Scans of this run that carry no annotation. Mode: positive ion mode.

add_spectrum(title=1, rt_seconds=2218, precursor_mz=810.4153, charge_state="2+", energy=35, data=[(666.1096,20),(680.0443,77),(681.0364,17),(722.6092,19),(736.3913,100),(737.1313,94),(788.0891,23),(801.9295,18),(1164.4207,28),(1165.5193,14)])

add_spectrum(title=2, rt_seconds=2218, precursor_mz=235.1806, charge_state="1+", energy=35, data=[(86.0523,100),(87.0604,50),(166.1520,4)])

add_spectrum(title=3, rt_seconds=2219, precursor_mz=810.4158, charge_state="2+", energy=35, data=[(666.1165,21),(680.0916,75),(722.5895,17),(736.4064,100),(737.0389,86),(787.8917,16),(788.6255,16),(801.7645,21),(1164.4095,33),(1165.5013,18)])

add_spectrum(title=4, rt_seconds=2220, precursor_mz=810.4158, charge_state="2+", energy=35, data=[(680.0913,72),(680.9810,17),(723.1600,17),(736.3379,52),(737.0112,100),(788.4813,18),(801.8402,41),(802.4938,38),(1164.4778,26),(1165.5016,20)])

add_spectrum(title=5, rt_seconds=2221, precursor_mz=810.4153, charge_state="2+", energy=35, data=[(666.5825,9),(679.8123,29),(680.5757,35),(722.6068,14),(736.5812,100),(737.5199,21),(788.0908,15),(801.7230,13),(1164.4286,20),(1165.5099,11)])

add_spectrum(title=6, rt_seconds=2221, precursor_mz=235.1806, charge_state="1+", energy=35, data=[(86.0910,100),(87.0631,59),(166.1685,3)])

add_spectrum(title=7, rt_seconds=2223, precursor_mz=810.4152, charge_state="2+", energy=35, data=[(666.0938,18),(680.0221,85),(681.0485,19),(722.6360,19),(736.3065,97),(737.0754,100),(787.8285,16),(801.7010,23),(1164.3762,30),(1165.4849,17)])

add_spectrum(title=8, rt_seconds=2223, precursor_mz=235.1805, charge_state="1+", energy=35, data=[(86.0571,100),(87.0684,50),(166.1317,3)])

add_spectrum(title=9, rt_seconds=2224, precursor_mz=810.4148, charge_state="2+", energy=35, data=[(679.7790,29),(680.4915,28),(722.6111,12),(736.5330,100),(737.5911,19),(788.0089,18),(801.8096,17),(1065.4851,9),(1164.4434,21),(1165.4978,13)])

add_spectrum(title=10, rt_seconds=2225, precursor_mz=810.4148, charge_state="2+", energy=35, data=[(679.7995,27),(680.5289,29),(722.5715,12),(736.5505,100),(737.5473,22),(788.0925,14),(801.8885,28),(1065.4077,9),(1164.4329,20),(1165.4388,10)])

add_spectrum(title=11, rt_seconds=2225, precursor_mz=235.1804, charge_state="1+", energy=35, data=[(86.0859,100),(87.0717,56),(166.1704,3)])

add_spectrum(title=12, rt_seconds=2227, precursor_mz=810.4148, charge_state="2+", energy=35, data=[(666.1773,21),(680.1187,77),(681.0459,20),(736.4345,67),(737.1220,100),(788.1917,19),(801.7449,27),(802.4610,57),(1164.4773,21),(1165.4382,23)])

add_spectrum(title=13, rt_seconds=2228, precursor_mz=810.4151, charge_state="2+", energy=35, data=[(666.5173,15),(679.8815,53),(680.6647,46),(736.3834,100),(737.0263,87),(788.0256,22),(801.9040,26),(1065.4177,15),(1164.4196,31),(1165.5087,20)])

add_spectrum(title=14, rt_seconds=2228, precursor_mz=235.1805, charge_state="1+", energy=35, data=[(86.0597,100),(87.0642,7)])

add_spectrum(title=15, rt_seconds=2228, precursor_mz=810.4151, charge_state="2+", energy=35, data=[(665.9235,6),(666.5395,9),(680.1688,45),(722.7241,12),(736.8354,100),(788.2111,12),(801.8111,25),(802.4798,28),(1164.5054,15),(1165.5023,14)])

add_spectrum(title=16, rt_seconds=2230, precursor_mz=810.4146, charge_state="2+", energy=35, data=[(666.0450,13),(680.0983,46),(681.0777,10),(722.6047,13),(736.5511,100),(737.5036,20),(787.7852,8),(801.7226,11),(1164.4841,18),(1165.4922,12)])

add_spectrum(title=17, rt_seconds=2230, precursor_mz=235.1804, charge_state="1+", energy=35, data=[(86.0402,100),(87.1631,6)])

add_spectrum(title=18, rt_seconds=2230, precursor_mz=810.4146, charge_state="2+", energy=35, data=[(679.8340,33),(680.5292,50),(722.7236,18),(736.3901,57),(737.0115,100),(788.2497,19),(801.8314,44),(802.4978,32),(1164.4268,23),(1165.5026,20)])

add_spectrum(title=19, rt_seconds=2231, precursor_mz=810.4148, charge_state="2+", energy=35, data=[(665.8073,9),(679.8058,24),(680.5202,31),(722.8936,12),(736.5866,100),(737.5004,17),(788.0302,16),(802.0876,12),(1164.4490,18),(1165.4672,12)])

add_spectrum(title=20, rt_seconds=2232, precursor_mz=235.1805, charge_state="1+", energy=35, data=[(86.0236,100),(87.1498,5)])

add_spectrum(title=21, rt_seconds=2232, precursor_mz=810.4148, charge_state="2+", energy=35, data=[(666.5009,13),(680.1049,55),(722.7606,10),(736.6891,100),(737.5261,19),(788.4866,19),(801.8409,34),(802.5396,29),(1164.4432,17),(1165.4373,18)])

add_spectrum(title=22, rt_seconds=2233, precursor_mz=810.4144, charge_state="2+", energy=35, data=[(666.0921,13),(680.0304,49),(722.5894,12),(736.5845,100),(737.5681,14),(788.0338,17),(801.7558,11),(1164.4305,19),(1165.4965,10),(1221.4982,10)])

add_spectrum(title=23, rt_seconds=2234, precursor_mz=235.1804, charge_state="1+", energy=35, data=[(86.0142,100),(87.0483,6)])

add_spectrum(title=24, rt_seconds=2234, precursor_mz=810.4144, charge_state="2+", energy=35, data=[(666.1133,22),(680.1890,84),(722.7440,21),(736.3567,65),(737.0155,100),(788.1956,23),(801.8273,53),(802.5235,33),(1164.5378,28),(1165.5112,19)])

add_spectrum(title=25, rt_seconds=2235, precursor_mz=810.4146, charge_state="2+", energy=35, data=[(679.8197,27),(680.4958,27),(722.6234,12),(736.5613,100),(737.5123,18),(787.8176,8),(801.8774,13),(1065.5295,8),(1164.4861,18),(1165.4899,10)])

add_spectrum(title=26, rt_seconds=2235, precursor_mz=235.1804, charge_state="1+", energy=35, data=[(86.0625,100),(87.0722,6)])

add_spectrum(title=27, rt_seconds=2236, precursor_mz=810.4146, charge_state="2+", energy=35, data=[(666.6227,16),(680.2227,59),(681.0141,16),(722.7872,15),(736.7446,100),(737.4923,32),(788.2256,17),(802.1857,63),(1164.4740,13),(1165.4550,25)])

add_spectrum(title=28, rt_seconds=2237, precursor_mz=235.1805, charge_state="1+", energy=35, data=[(86.0343,100),(87.1032,6)])

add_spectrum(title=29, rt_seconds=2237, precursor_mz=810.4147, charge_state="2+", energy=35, data=[(666.5756,9),(679.7753,17),(680.4662,41),(723.1385,12),(736.8643,100),(788.6754,12),(801.8012,23),(802.4805,32),(1164.3970,12),(1165.5010,17)])

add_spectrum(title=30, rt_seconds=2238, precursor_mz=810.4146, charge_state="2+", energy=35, data=[(666.0137,16),(680.0692,76),(681.0887,17),(736.3163,100),(737.1223,83),(787.8302,17),(788.6425,13),(801.8683,18),(1164.4299,28),(1165.4769,17)])

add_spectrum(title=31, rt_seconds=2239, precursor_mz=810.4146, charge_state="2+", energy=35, data=[(666.5342,11),(680.2941,63),(722.7314,12),(736.6782,100),(737.4918,24),(788.2513,14),(802.1830,49),(1164.4207,15),(1165.4536,18),(1222.5103,9)])

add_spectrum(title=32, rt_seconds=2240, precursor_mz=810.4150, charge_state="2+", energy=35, data=[(666.6160,8),(679.7497,26),(680.5447,27),(722.6000,13),(736.5791,100),(737.5955,14),(788.0803,17),(801.8387,14),(1164.4551,20),(1165.5894,11)])

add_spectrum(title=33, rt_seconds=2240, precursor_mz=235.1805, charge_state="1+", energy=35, data=[(86.0766,100),(87.0780,5)])

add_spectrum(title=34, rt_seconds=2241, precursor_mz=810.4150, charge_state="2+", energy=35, data=[(679.8132,41),(680.5027,48),(736.3425,100),(736.9588,73),(737.5845,29),(788.0679,28),(801.8700,49),(1164.4287,28),(1165.4468,21),(1221.4696,13)])

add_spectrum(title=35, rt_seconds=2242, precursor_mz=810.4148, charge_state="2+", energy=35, data=[(666.0884,11),(679.7747,26),(680.5300,31),(722.6623,12),(736.5601,100),(737.4891,19),(788.0980,16),(801.8997,14),(1164.4521,19),(1165.5154,12)])

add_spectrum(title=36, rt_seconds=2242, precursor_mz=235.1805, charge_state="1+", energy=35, data=[(86.0875,100),(87.0882,7)])

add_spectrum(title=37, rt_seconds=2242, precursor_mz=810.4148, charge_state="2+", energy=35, data=[(679.8170,44),(680.6226,58),(723.1491,13),(736.3607,98),(737.0425,100),(787.7791,17),(788.4142,13),(802.0594,42),(1164.4302,31),(1165.5604,20)])

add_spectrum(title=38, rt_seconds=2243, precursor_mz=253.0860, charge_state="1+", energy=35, data=[(103.1095,3),(129.1362,15),(151.0399,100),(152.0472,3),(169.1991,3),(179.1670,3),(197.2292,5),(225.2221,9),(235.2590,4),(238.0889,17)])

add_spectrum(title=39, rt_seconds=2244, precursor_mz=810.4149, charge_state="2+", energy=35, data=[(679.8135,47),(680.5571,44),(722.6731,22),(736.3862,100),(737.0468,81),(787.7975,14),(788.5110,16),(801.7979,16),(1164.4424,31),(1165.4938,18)])

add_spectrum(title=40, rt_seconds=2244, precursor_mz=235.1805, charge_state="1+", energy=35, data=[(86.0519,100),(87.0310,5)])

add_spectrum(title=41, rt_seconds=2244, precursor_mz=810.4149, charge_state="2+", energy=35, data=[(680.0273,81),(681.1195,18),(722.6085,21),(736.3470,100),(736.9490,67),(737.5817,29),(788.1090,25),(801.7977,47),(1164.4685,29),(1165.4766,21)])

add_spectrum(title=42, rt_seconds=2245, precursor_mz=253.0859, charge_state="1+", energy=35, data=[(129.0852,13),(151.0011,100),(152.0885,3),(167.1508,3),(179.0961,3),(185.2076,3),(197.1524,7),(225.1947,9),(235.2083,3),(238.0698,17)])

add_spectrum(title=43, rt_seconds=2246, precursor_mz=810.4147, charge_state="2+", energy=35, data=[(666.0784,14),(680.0960,52),(722.6497,14),(736.5554,100),(737.5141,21),(788.0500,17),(801.7172,12),(1164.3618,18),(1165.4497,12),(1221.4478,8)])

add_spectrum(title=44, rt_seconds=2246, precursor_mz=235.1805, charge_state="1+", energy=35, data=[(86.0799,100),(87.1188,6)])

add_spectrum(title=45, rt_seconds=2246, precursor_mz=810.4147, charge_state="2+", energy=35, data=[(666.0472,22),(680.0220,77),(681.0451,18),(736.2580,97),(737.0215,100),(788.5057,17),(801.7144,41),(802.4136,21),(1164.4476,30),(1165.4106,17)])

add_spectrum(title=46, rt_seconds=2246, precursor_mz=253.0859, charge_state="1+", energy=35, data=[(103.0789,3),(129.0692,13),(150.9809,100),(152.0333,4),(167.0754,3),(185.1898,4),(197.1937,5),(225.0949,9),(235.1627,4),(238.1087,18)])

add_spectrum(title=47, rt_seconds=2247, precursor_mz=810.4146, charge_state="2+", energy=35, data=[(679.7930,49),(680.5257,49),(722.6098,15),(736.3621,100),(737.0600,84),(788.1222,31),(802.0485,20),(1065.3643,16),(1164.4016,28),(1165.4808,22)])

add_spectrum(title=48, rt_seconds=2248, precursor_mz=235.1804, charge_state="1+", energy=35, data=[(86.0410,100),(87.0793,6)])

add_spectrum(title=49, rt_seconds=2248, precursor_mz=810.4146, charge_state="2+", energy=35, data=[(679.8474,49),(680.5507,45),(736.3493,100),(736.9575,76),(737.5773,33),(787.8293,17),(788.7055,17),(801.7817,38),(1164.4515,32),(1165.4602,19)])

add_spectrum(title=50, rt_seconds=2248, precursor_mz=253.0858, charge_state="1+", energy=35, data=[(103.1048,3),(129.0862,14),(150.9979,100),(152.0515,4),(167.1796,3),(179.1860,2),(197.2070,3),(225.2093,7),(235.1888,5),(238.0613,20)])

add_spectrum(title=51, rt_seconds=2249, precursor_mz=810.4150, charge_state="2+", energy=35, data=[(679.7686,30),(680.5090,33),(722.6696,14),(736.5523,100),(737.6795,22),(788.5468,11),(801.9074,18),(1065.4307,9),(1164.4272,20),(1165.4922,12)])

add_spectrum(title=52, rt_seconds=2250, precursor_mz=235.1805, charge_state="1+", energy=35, data=[(86.0546,100),(87.0851,7)])

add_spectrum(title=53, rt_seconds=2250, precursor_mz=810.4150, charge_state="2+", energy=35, data=[(666.7812,9),(679.8139,24),(680.5107,28),(723.1182,11),(736.6026,100),(737.5602,18),(788.7211,11),(801.8051,26),(1164.4269,19),(1165.5280,12)])

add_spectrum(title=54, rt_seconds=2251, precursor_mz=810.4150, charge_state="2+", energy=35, data=[(666.1058,12),(679.8751,29),(680.6013,27),(722.5728,10),(736.5670,100),(737.5945,15),(788.0643,13),(801.7632,12),(1164.3926,16),(1165.4458,12)])

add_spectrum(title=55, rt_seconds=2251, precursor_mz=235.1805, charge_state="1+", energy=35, data=[(86.0516,100),(87.1155,6)])

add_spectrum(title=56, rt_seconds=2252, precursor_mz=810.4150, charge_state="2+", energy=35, data=[(666.1340,16),(680.0540,67),(681.0353,13),(736.3196,70),(737.1030,100),(787.8366,13),(801.7234,33),(1065.4016,13),(1164.4238,26),(1165.4963,17)])

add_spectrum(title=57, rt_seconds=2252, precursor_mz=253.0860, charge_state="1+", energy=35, data=[(129.0765,13),(151.0087,100),(152.1339,4),(167.1867,3),(179.1533,4),(185.2176,2),(197.1547,5),(225.2503,8),(235.1858,5),(238.0358,17)])

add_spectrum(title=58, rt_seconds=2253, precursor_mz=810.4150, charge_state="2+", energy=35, data=[(665.8267,8),(679.8052,27),(680.4847,29),(723.1327,8),(736.6068,100),(737.5883,18),(787.9788,16),(801.8553,15),(1164.4900,18),(1165.5432,10)])

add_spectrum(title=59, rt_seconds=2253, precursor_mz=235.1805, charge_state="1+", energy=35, data=[(86.0397,100),(87.0483,6)])

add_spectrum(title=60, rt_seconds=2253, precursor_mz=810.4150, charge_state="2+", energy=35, data=[(666.0624,23),(680.0458,88),(681.0414,17),(722.6111,21),(736.3134,91),(737.0278,100),(788.0483,28),(801.7280,43),(1164.4600,36),(1165.5325,21)])

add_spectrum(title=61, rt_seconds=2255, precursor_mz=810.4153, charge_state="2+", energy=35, data=[(679.8190,29),(680.4955,30),(722.6113,11),(736.5853,100),(737.5966,21),(788.0318,13),(801.9632,13),(1065.3954,9),(1164.4259,19),(1165.4949,10)])

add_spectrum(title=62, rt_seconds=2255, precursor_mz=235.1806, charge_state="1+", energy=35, data=[(86.0658,100),(87.1621,5)])

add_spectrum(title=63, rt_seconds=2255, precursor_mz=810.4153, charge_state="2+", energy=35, data=[(666.0862,11),(679.8293,28),(680.5071,28),(722.6224,12),(736.5856,100),(737.5635,21),(788.0482,15),(801.9284,27),(1164.4207,19),(1165.4423,11)])

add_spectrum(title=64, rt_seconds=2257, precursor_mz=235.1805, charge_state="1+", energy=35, data=[(86.0374,100),(87.0601,5)])

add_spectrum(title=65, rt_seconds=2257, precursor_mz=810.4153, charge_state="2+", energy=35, data=[(666.1257,13),(679.8604,23),(680.4926,28),(722.5953,12),(736.6160,100),(737.5573,17),(787.8215,11),(801.7484,23),(1164.4945,18),(1165.4814,12)])

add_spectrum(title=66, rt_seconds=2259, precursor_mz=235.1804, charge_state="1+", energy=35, data=[(86.0544,100),(87.0588,6)])

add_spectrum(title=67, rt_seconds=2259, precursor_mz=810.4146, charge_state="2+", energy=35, data=[(666.1089,14),(680.0728,48),(681.1623,11),(722.6482,12),(736.5631,100),(737.4659,23),(787.8846,11),(801.7612,28),(1164.4255,22),(1165.4879,12)])

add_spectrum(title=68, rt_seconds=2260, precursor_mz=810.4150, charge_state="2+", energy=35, data=[(666.0838,13),(680.0493,49),(681.0179,13),(723.0867,11),(736.6272,100),(737.5744,16),(801.9859,14),(1065.4327,9),(1164.5111,16),(1165.4590,11)])

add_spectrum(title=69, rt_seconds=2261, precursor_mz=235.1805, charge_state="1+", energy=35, data=[(86.0442,100),(87.1170,6)])

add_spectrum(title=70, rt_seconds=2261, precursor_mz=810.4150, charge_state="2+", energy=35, data=[(666.0248,21),(680.0276,79),(681.0548,17),(722.4555,16),(736.3067,90),(737.0545,100),(788.5830,21),(801.7661,45),(1164.4685,33),(1165.4810,20)])

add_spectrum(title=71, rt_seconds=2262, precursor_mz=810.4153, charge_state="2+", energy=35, data=[(666.0809,23),(680.0187,83),(680.9527,15),(722.6343,16),(736.3139,86),(737.0112,100),(788.1016,28),(801.7369,17),(1164.3936,30),(1165.4219,20)])

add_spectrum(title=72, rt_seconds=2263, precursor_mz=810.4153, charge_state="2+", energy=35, data=[(666.0788,21),(680.0693,84),(681.0915,19),(722.5999,21),(736.2933,100),(736.9067,82),(737.5659,27),(787.9985,29),(801.7960,48),(1164.4579,34)])

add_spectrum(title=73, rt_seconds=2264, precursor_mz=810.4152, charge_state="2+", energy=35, data=[(680.1002,51),(681.0950,9),(722.6568,13),(736.5753,100),(737.5814,24),(788.0645,17),(801.9370,32),(1065.4801,9),(1164.4530,20),(1165.4979,13)])

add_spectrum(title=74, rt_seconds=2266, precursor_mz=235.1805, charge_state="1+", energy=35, data=[(86.0605,100),(87.0759,6)])

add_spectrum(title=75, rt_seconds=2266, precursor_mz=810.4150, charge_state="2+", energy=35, data=[(679.7346,41),(680.3454,38),(681.0457,20),(736.3720,93),(737.0851,100),(788.5698,19),(801.8044,43),(1065.5076,15),(1164.4854,30),(1165.4489,16)])

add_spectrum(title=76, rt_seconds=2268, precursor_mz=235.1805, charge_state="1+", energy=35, data=[(86.0144,100),(87.1079,7)])

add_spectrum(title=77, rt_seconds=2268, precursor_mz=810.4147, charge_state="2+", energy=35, data=[(666.0113,19),(679.8018,45),(680.5202,45),(736.4213,100),(737.0466,90),(788.1080,26),(801.5292,17),(802.2343,39),(1164.4397,31),(1165.5383,19)])

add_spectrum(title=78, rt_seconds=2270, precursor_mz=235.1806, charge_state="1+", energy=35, data=[(86.0498,100),(87.1167,6)])

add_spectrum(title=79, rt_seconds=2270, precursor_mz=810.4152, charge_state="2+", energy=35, data=[(665.8530,13),(680.0826,75),(680.9397,13),(736.3153,86),(737.0905,100),(788.1069,26),(801.9172,49),(1065.4321,13),(1164.4700,29),(1165.4451,17)])

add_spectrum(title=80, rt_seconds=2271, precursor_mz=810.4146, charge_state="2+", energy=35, data=[(679.7886,26),(680.5191,28),(722.6259,15),(736.5468,100),(737.5132,18),(788.0837,15),(801.7626,13),(1164.4436,15),(1165.4641,8),(1221.4668,7)])

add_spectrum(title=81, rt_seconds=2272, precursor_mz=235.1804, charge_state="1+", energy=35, data=[(86.0415,100),(87.0593,6)])

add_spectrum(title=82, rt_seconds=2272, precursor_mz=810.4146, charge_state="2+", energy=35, data=[(680.0849,48),(681.1177,9),(722.6351,14),(736.5970,100),(737.6460,19),(788.1328,18),(801.8096,24),(1065.4155,8),(1164.4354,18),(1165.4834,12)])

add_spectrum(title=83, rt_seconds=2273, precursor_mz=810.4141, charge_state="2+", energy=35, data=[(666.0704,18),(679.8716,53),(680.5602,39),(722.6203,18),(736.2798,96),(737.0634,100),(801.7239,22),(1065.3945,14),(1164.4390,29),(1165.4874,21)])

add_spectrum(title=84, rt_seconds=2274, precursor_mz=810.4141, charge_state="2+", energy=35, data=[(680.0280,46),(681.1123,12),(722.6431,12),(736.5766,100),(737.6652,21),(788.0759,16),(801.7684,21),(1065.4086,8),(1164.4114,19),(1165.4763,12)])

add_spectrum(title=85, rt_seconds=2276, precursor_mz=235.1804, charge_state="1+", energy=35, data=[(86.0371,100),(87.1448,5)])

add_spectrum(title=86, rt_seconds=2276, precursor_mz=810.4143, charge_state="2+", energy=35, data=[(666.0820,14),(679.9947,46),(680.9827,14),(722.6616,12),(736.5825,100),(737.6223,25),(788.0404,17),(801.7489,28),(1164.4050,19),(1165.5121,13)])

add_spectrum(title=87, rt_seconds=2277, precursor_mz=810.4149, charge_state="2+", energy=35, data=[(666.1176,13),(679.8609,34),(680.5262,24),(723.0926,10),(736.5076,100),(737.5192,18),(788.0305,15),(801.7606,14),(1164.3717,18),(1165.3835,14)])

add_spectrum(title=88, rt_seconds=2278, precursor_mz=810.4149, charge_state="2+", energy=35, data=[(666.0928,19),(679.7968,47),(680.6292,47),(722.5483,19),(736.2824,100),(736.8894,67),(737.5339,37),(788.0432,23),(802.0391,43),(1164.3750,30)])

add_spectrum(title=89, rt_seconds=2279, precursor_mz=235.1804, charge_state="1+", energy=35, data=[(85.9872,100),(87.0669,6)])

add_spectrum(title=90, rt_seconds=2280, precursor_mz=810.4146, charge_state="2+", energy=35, data=[(666.0945,22),(680.0763,83),(681.1154,20),(723.1076,16),(736.3766,100),(737.0505,93),(788.0961,29),(801.7590,38),(1164.4441,34),(1165.4963,22)])

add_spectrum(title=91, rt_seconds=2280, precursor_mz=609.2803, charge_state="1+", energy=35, data=[(195.0706,19),(366.2617,15),(369.2710,10),(397.1885,64),(398.2065,100),(436.1889,11),(437.1389,12),(448.2441,74),(449.2590,91),(578.3864,36)])

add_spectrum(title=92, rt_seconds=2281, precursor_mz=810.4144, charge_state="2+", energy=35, data=[(679.8329,25),(680.5013,29),(722.5334,12),(736.5665,100),(737.4903,26),(788.0775,14),(801.9565,13),(1065.4128,10),(1164.4702,22),(1165.4863,13)])

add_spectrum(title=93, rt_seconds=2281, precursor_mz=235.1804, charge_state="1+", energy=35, data=[(86.0643,100),(87.0419,6)])

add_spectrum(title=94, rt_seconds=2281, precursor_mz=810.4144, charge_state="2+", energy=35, data=[(666.1166,19),(680.0305,78),(681.0654,19),(722.6063,19),(736.3121,87),(737.0325,100),(788.6346,19),(801.7856,42),(1164.5339,33),(1165.5310,16)])

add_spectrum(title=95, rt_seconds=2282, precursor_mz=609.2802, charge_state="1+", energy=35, data=[(195.1148,17),(366.1906,12),(369.2064,9),(397.2169,56),(398.2082,100),(436.3098,10),(437.1768,13),(448.2407,63),(449.2493,89),(578.2698,33)])

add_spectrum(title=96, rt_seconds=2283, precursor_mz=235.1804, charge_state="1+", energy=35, data=[(86.0544,100),(87.0637,7)])

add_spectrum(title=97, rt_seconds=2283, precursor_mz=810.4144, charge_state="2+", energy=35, data=[(666.0967,12),(680.0113,51),(681.0452,12),(736.5878,100),(737.5248,20),(788.5151,10),(801.9994,34),(1065.3815,10),(1164.3990,17),(1165.5427,14)])

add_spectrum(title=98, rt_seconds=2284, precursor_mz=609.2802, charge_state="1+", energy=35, data=[(195.0645,16),(366.2288,14),(369.2110,9),(397.1788,51),(398.2590,100),(436.2100,8),(437.1575,11),(448.2145,60),(449.2213,96),(578.3317,33)])

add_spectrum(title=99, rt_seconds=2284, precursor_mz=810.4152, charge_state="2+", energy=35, data=[(666.0916,12),(680.0729,48),(680.9681,9),(722.3293,8),(736.5308,100),(737.4858,23),(788.0822,16),(802.0312,12),(1164.4897,20),(1165.4836,13)])

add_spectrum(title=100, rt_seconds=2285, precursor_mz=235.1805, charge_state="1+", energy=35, data=[(86.0377,100),(87.0647,5)])

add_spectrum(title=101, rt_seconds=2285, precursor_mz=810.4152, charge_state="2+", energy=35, data=[(679.8862,57),(680.5341,45),(722.5594,24),(736.2736,100),(736.9263,94),(737.6252,36),(788.1022,30),(802.0035,50),(1164.4738,39),(1165.4435,21)])

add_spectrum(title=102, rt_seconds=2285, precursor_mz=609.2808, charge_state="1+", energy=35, data=[(195.1335,17),(366.2199,13),(369.1929,11),(397.2109,64),(398.2277,100),(436.2263,11),(437.2897,12),(448.2467,77),(449.2362,97),(578.2930,37)])

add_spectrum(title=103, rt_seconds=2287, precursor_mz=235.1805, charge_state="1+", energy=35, data=[(86.0717,100),(87.1183,5)])

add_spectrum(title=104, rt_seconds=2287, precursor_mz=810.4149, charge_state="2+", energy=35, data=[(665.8117,14),(679.7545,41),(680.5837,52),(722.6579,22),(736.4109,100),(737.0579,91),(787.8233,17),(801.9039,50),(1164.4985,26),(1165.4900,18)])

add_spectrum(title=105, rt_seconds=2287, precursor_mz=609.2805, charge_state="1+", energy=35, data=[(195.1169,19),(365.2012,12),(366.1912,15),(368.2419,12),(397.2368,76),(398.2427,100),(437.2003,13),(448.2128,85),(449.2172,98),(578.2369,33)])

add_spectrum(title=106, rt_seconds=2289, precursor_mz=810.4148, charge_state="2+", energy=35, data=[(679.9030,54),(680.5161,43),(736.2722,100),(736.9020,79),(737.5068,46),(787.9965,32),(801.7919,49),(802.4953,17),(1164.4907,33),(1165.5117,20)])

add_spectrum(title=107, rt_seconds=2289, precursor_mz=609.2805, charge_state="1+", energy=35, data=[(195.0686,17),(366.2685,13),(397.2354,60),(398.2449,100),(436.1831,9),(437.1470,12),(448.2470,63),(449.2230,94),(577.5060,9),(578.3046,32)])

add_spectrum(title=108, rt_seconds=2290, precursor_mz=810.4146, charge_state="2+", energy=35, data=[(666.0906,14),(679.7784,28),(680.5467,29),(736.5630,100),(737.5119,16),(788.0042,15),(801.8890,15),(1065.4236,9),(1164.4603,18),(1165.5031,11)])

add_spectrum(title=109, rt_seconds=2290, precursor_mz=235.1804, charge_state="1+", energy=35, data=[(86.0742,100),(87.1562,5)])

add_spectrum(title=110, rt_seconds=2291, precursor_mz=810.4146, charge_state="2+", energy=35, data=[(666.0707,12),(680.1148,50),(681.2255,10),(736.6077,100),(737.5831,17),(788.3069,18),(801.9977,24),(1065.3921,8),(1164.4515,19),(1165.5264,12)])

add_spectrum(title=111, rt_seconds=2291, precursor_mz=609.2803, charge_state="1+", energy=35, data=[(195.0877,16),(365.3903,9),(366.2764,10),(369.3105,10),(397.3156,54),(398.2442,100),(437.2350,13),(448.2291,60),(449.2158,100),(578.3364,38)])

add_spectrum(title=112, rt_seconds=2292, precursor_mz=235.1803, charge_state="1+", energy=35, data=[(86.0574,100),(87.0689,5)])

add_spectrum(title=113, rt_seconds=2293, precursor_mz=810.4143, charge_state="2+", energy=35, data=[(666.0381,23),(680.0446,75),(681.0396,18),(723.0388,15),(736.3614,81),(737.0023,100),(788.5168,19),(801.9824,49),(1164.4260,28),(1165.5051,22)])

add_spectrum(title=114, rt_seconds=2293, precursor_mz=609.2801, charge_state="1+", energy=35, data=[(195.0380,20),(365.3287,10),(366.2828,12),(369.1720,10),(397.1811,73),(398.2052,100),(437.1423,12),(448.2463,69),(449.2235,94),(578.3329,37)])

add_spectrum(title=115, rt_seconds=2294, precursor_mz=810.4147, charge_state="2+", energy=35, data=[(680.0955,62),(681.1296,10),(722.6641,15),(736.6168,100),(737.5883,16),(788.0475,15),(802.0388,11),(1065.4268,9),(1164.4681,21),(1165.4373,12)])

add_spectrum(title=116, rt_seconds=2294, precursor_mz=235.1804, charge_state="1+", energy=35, data=[(86.0561,100),(87.0678,6)])

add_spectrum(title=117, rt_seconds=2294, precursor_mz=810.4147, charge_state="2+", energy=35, data=[(679.7676,42),(680.5332,51),(722.6589,21),(736.3519,91),(737.1041,100),(788.1097,24),(801.9115,57),(1065.4492,13),(1164.4302,31),(1165.5217,18)])

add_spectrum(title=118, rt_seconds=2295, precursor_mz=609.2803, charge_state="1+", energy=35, data=[(195.0536,16),(366.1959,14),(369.2605,10),(397.1926,65),(398.2192,100),(436.2737,12),(437.2609,11),(448.2181,71),(449.2216,95),(578.3318,41)])

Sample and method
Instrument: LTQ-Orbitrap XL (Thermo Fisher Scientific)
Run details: a blank or control run
Data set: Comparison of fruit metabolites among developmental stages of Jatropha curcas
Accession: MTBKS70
